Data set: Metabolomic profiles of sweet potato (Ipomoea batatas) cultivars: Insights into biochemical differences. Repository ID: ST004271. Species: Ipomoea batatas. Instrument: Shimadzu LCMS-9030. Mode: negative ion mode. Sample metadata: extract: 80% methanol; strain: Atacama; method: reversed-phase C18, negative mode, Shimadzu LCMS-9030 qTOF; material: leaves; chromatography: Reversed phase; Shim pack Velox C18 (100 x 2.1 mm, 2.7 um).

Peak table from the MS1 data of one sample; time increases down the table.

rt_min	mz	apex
6.95	278.221	2.7e3
6.95	481.733	2.5e3
6.95	446.868	2.2e3
6.95	953.561	1.5e3
6.95	443.857	1.2e3
6.95	596.127	1.1e3
6.96	586.165	3.6e3
6.96	446.774	3.2e3
6.96	959.549	2.3e3
6.96	544.168	2.1e3
6.96	481.778	1.6e3
6.96	448.115	1.5e3
6.96	945.509	1.4e3
6.96	980.529	1.3e3
6.96	446.173	3.5e3
6.96	446.146	2.5e3
6.96	447.036	2.4e3
6.96	596.181	2.2e3
6.96	447.694	1.7e3
6.96	527.219	1.6e3
6.96	570.102	1.5e3
6.96	981.450	1.3e3
6.96	986.406	1.1e3
6.96	443.324	1.1e3
6.96	562.149	1.0e3
6.96	446.070	3.4e3
6.96	446.803	2.8e3
6.96	481.203	2.4e3
6.96	447.640	2.3e3
6.96	606.079	2.3e3
6.96	446.971	1.9e3
6.96	446.895	1.8e3
6.96	574.165	1.3e3
6.96	442.470	1.1e3
6.96	448.594	1.1e3
6.97	446.098	3.8e3
6.97	958.545	3.3e3
6.97	446.547	2.8e3
6.97	482.856	1.3e3
6.97	572.100	1.2e3
6.97	482.828	1.0e3
6.97	446.920	1.0e3
6.97	445.948	4.2e3
6.97	445.901	4.0e3
6.97	446.721	3.7e3
6.97	445.604	3.6e3
6.97	566.135	3.0e3
6.97	447.100	2.5e3
6.97	528.160	2.5e3
6.97	565.193	2.2e3
6.97	446.373	1.9e3
6.97	448.047	1.5e3
6.97	447.757	1.2e3
6.97	447.983	1.2e3
6.98	446.627	3.0e3
6.98	974.404	1.7e3
6.98	590.161	1.6e3
6.98	446.469	1.1e3
6.98	450.272	1.1e3
6.98	448.511	1.6e3
6.98	595.368	1.1e3
6.98	584.186	1.1e3
6.98	548.167	2.2e3
6.98	447.123	1.9e3
6.98	579.154	1.8e3
6.98	446.448	1.7e3
6.98	447.498	1.4e3
6.98	441.255	1.1e3
6.99	447.669	1.8e3
6.99	600.160	1.3e3
6.99	556.021	1.1e3
6.99	562.154	1.1e3
6.99	446.647	2.9e3
6.99	533.289	2.5e3
6.99	447.204	1.8e3
6.99	529.162	1.1e3
7.00	446.672	3.4e3
7.00	894.491	1.6e3
7.00	556.888	1.2e3
7.00	556.234	1.0e3
7.00	559.304	3.2e3
7.00	445.141	3.1e3
7.00	447.581	2.6e3
7.00	448.014	1.7e3
7.00	557.034	1.3e3
7.00	549.161	1.2e3
7.00	556.809	1.2e3
7.00	445.925	3.0e3
7.00	446.422	2.8e3
7.00	446.495	2.8e3
7.00	447.146	1.9e3
7.00	279.161	1.4e3
7.00	482.113	1.1e3
7.00	607.200	1.0e3
7.01	916.506	4.0e3
7.01	555.791	1.8e3
7.01	561.158	1.5e3
7.01	910.524	1.5e3
7.01	448.081	1.4e3
7.01	989.532	1.4e3
7.01	448.149	1.1e3
7.01	556.173	2.2e3
7.01	447.173	1.9e3
7.01	556.115	1.9e3
7.02	556.153	3.5e3
7.02	573.295	2.7e3
7.02	445.621	2.6e3
7.02	445.452	2.0e3
7.02	447.548	1.9e3
7.02	481.759	1.6e3
7.02	445.095	1.5e3
7.02	961.366	1.3e3
7.02	447.069	2.1e3
7.02	557.900	1.4e3
7.02	555.882	1.3e3
7.02	556.364	1.2e3
7.02	555.840	1.8e3
7.02	446.943	1.3e3
7.02	556.917	1.2e3
7.02	481.782	1.1e3
7.02	911.527	1.0e3
7.03	279.165	1.3e3
7.03	445.150	4.1e3
7.03	447.725	2.1e3
7.04	447.525	1.6e3
7.04	561.158	1.5e3
7.04	443.336	1.4e3
7.04	448.192	1.2e3
7.04	555.805	1.3e3
7.04	531.274	1.2e3
7.05	841.466	2.7e3
7.05	902.468	2.2e3
7.05	595.170	1.9e3
7.05	556.180	1.6e3
7.05	443.374	1.6e3
7.05	555.881	1.3e3
7.05	556.690	1.2e3
7.05	443.188	1.2e3
7.06	501.224	4.3e3
7.06	559.313	2.7e3
7.06	445.186	2.7e3
7.06	531.213	1.8e3
7.07	952.567	2.4e3
7.07	446.395	2.2e3
7.07	901.464	4.1e3
7.07	531.319	1.7e3
7.07	875.448	1.4e3
7.07	502.228	1.3e3
7.08	503.196	2.0e3
7.08	585.156	1.5e3
7.08	556.944	1.5e3
7.08	556.208	1.8e3
7.08	481.762	1.6e3
7.08	447.734	1.5e3
7.08	599.171	1.4e3
7.09	559.306	2.9e3
7.09	446.374	1.4e3
7.09	556.097	1.2e3
7.09	701.356	2.0e3
7.10	278.153	3.3e3
7.10	834.524	1.1e3
7.10	595.169	1.3e3
7.11	481.156	2.0e3
7.11	556.123	1.4e3
7.11	636.262	1.1e3
7.11	623.273	4.2e3
7.11	445.807	2.1e3
7.11	937.486	2.0e3
7.11	481.712	1.3e3
7.11	580.181	1.2e3
7.11	555.669	1.1e3
7.11	459.246	1.1e3
7.11	605.302	1.0e3
7.11	556.430	1.2e3
7.12	481.642	1.4e3
7.12	481.832	1.3e3
7.12	555.086	1.3e3
7.12	481.767	1.1e3
7.12	482.566	1.1e3
7.12	481.867	1.7e3
7.12	556.890	1.0e3
7.13	986.509	2.0e3
7.13	481.801	1.9e3
7.13	481.965	1.8e3
7.13	481.755	1.8e3
7.13	600.160	1.7e3
7.13	624.277	1.7e3
7.13	482.751	1.2e3
7.13	482.828	1.1e3
7.13	482.803	1.4e3
7.13	481.603	1.1e3
7.13	481.783	1.0e3
7.14	481.844	1.2e3
7.14	621.177	1.2e3
7.14	985.506	3.7e3
7.14	481.720	2.3e3
7.14	481.911	1.5e3
7.14	576.182	1.5e3
7.14	505.196	1.3e3
7.14	482.387	1.2e3
